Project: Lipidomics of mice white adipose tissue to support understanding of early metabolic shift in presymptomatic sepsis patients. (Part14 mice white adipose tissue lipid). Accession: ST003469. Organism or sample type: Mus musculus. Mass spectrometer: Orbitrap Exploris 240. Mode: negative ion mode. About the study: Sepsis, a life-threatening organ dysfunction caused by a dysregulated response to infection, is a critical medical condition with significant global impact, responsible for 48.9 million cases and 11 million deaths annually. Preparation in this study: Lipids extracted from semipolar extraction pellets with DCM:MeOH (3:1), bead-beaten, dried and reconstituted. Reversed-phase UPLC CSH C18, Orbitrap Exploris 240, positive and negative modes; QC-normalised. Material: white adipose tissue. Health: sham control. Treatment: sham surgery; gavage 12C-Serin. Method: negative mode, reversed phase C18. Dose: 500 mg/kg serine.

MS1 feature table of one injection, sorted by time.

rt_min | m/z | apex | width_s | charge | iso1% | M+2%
1.43 | 645.992 | 1.1e6 | 8 | 1 | 53 | 68
1.43 | 590.042 | 9.9e5 | 5 | 1 | 48 | 38
1.43 | 608.013 | 8.8e5 | 4 | - | - | -
1.43 | 561.041 | 6.5e5 | 5 | 1 | 56 | -
1.43 | 1439.274 | 5.9e5 | 6 | 1 | 93 | -
1.43 | 604.043 | 5.9e5 | 9 | 1 | 57 | -
1.43 | 357.014 | 5.2e5 | 5 | - | - | -
1.43 | 301.006 | 5.2e5 | 4 | - | - | -
1.43 | 610.015 | 4.9e5 | 3 | - | - | -
1.43 | 583.985 | 4.8e5 | 8 | - | - | -
1.43 | 533.117 | 4.5e5 | 5 | - | - | -
1.43 | 551.012 | 3.9e5 | 5 | - | - | -
1.43 | 674.027 | 3.6e5 | 8 | 1 | 59 | 49
1.43 | 545.039 | 3.2e5 | 5 | - | - | -
1.43 | 1019.115 | 2.7e5 | 5 | - | - | -
1.44 | 599.986 | 1.7e6 | 5 | 1 | 43 | 31
1.44 | 377.039 | 9.4e5 | 3 | - | - | -
1.44 | 627.067 | 9.1e5 | 6 | 1 | 48 | 30
1.44 | 526.090 | 7.4e5 | 4 | 1 | 48 | -
1.44 | 492.090 | 6.7e5 | 3 | 1 | 44 | -
1.44 | 486.115 | 3.1e5 | 4 | - | - | -
1.44 | 735.996 | 3.0e5 | 4 | - | - | -
1.44 | 248.900 | 2.7e5 | 6 | - | - | -
1.44 | 951.177 | 2.7e5 | 4 | - | - | -
1.45 | 497.093 | 1.2e6 | 6 | - | - | -
1.45 | 982.127 | 1.0e6 | 6 | - | - | -
1.45 | 551.087 | 5.6e5 | 7 | 1 | 35 | -
1.45 | 544.038 | 5.3e5 | 6 | - | - | -
1.45 | 523.061 | 3.3e5 | 8 | - | - | -
1.47 | 493.069 | 1.8e6 | 3 | 1 | 36 | 24
1.47 | 1438.276 | 4.9e5 | 6 | - | - | -
1.47 | 608.988 | 4.4e5 | 8 | - | - | -
1.47 | 407.157 | 3.4e5 | 6 | - | - | -
1.47 | 663.997 | 3.2e5 | 6 | - | - | -
1.47 | 1010.132 | 2.7e5 | 6 | - | - | -
1.48 | 589.978 | 2.1e6 | 8 | 1 | 32 | -
1.48 | 594.014 | 7.8e5 | 9 | 1 | 50 | -
1.48 | 621.957 | 5.7e5 | 5 | 1 | 57 | -
1.48 | 1018.118 | 4.3e5 | 6 | - | - | -
1.48 | 658.020 | 4.1e5 | 6 | - | - | -
1.48 | 505.051 | 3.1e5 | 5 | - | - | -
1.49 | 227.492 | 8.4e5 | 3 | - | - | -
1.49 | 623.955 | 7.2e5 | 8 | - | - | -
1.49 | 581.086 | 6.9e5 | 10 | 1 | 31 | -
1.49 | 625.952 | 4.2e5 | 4 | 1 | 47 | -
1.49 | 902.132 | 3.6e5 | 5 | 1 | 55 | 71
1.49 | 610.986 | 3.1e5 | 4 | - | - | -
1.50 | 387.097 | 8.1e5 | 5 | 1 | 37 | 21
1.50 | 485.338 | 7.0e5 | 4 | 1 | 48 | -
1.50 | 549.091 | 3.9e5 | 7 | - | - | -
1.51 | 678.978 | 7.6e5 | 4 | 1 | 27 | -
1.51 | 521.991 | 3.9e5 | 5 | 1 | 35 | 43
1.52 | 965.096 | 3.1e5 | 5 | 1 | 44 | -
1.53 | 433.103 | 1.7e6 | 6 | 1 | 29 | 20
1.53 | 581.957 | 1.5e6 | 5 | 1 | 48 | 63
1.53 | 637.053 | 1.5e6 | 3 | 1 | 54 | 36
1.53 | 591.987 | 9.0e5 | 3 | 1 | 43 | 32
1.53 | 299.026 | 8.3e5 | 4 | - | - | -
1.53 | 666.004 | 5.2e5 | 3 | 1 | 51 | 40
1.53 | 426.103 | 4.6e5 | 4 | 1 | 20 | 65
1.53 | 464.077 | 2.9e5 | 3 | - | - | -
1.53 | 462.080 | 2.8e5 | 3 | - | - | -
1.53 | 1037.120 | 2.8e5 | 6 | - | - | -
1.53 | 1074.092 | 2.7e5 | 3 | - | - | -
1.54 | 563.033 | 2.1e6 | 5 | 1 | 46 | 27
1.54 | 655.977 | 1.1e6 | 3 | 1 | 53 | 56
1.54 | 549.070 | 8.7e5 | 5 | 1 | 37 | 24
1.54 | 645.948 | 6.3e5 | 3 | 1 | 51 | 75
1.54 | 557.967 | 3.4e5 | 6 | 1 | 30 | 81
1.54 | 567.996 | 3.4e5 | 5 | 1 | 31 | 53
1.55 | 609.058 | 1.7e6 | 3 | 1 | 54 | 37
1.55 | 627.982 | 1.6e6 | 3 | 1 | 55 | 69
1.55 | 638.011 | 9.1e5 | 3 | 1 | 50 | 33
1.55 | 571.929 | 6.7e5 | 5 | 1 | 50 | 92
1.56 | 575.070 | 9.0e5 | 5 | 1 | 50 | -
1.56 | 998.075 | 2.8e5 | 5 | 1 | 93 | 99
1.57 | 493.069 | 2.7e6 | 4 | 1 | 38 | 23
1.57 | 521.083 | 2.2e6 | 5 | 1 | 51 | 32
1.57 | 371.066 | 1.8e6 | 3 | 1 | 31 | 18
1.57 | 653.086 | 1.3e6 | 5 | 1 | 57 | -
1.57 | 1054.126 | 9.5e5 | 4 | 1 | 86 | 72
1.57 | 585.099 | 7.8e5 | 5 | 1 | 49 | 35
1.57 | 617.934 | 5.6e5 | 4 | 1 | 44 | 77
1.57 | 1132.103 | 4.6e5 | 3 | 1 | 84 | 90
1.57 | 602.088 | 4.1e5 | 5 | 1 | 43 | 41
1.57 | 599.056 | 3.4e5 | 4 | 1 | 48 | 33
1.57 | 495.048 | 3.1e5 | 4 | 1 | 29 | 35
1.58 | 673.987 | 2.5e6 | 4 | 1 | 50 | 68
1.58 | 663.958 | 2.1e6 | 5 | 1 | 41 | 83
1.58 | 609.035 | 1.4e6 | 4 | 1 | 40 | -
1.58 | 684.015 | 1.3e6 | 4 | 1 | 57 | 46
1.58 | 667.953 | 7.1e5 | 5 | 1 | 37 | 21
1.66 | 700.021 | 1.3e6 | 5 | 1 | 63 | 73
1.66 | 681.096 | 1.1e6 | 5 | 1 | 54 | 40
1.66 | 710.049 | 6.0e5 | 5 | 1 | 65 | 42
1.67 | 655.976 | 1.5e6 | 7 | 1 | 49 | 64
1.67 | 666.005 | 7.0e5 | 7 | 1 | 56 | 41
1.70 | 691.953 | 2.2e6 | 4 | 1 | 58 | 100
1.70 | 701.982 | 1.7e6 | 4 | 1 | 48 | 64
1.70 | 521.082 | 1.5e6 | 4 | 1 | 44 | 31
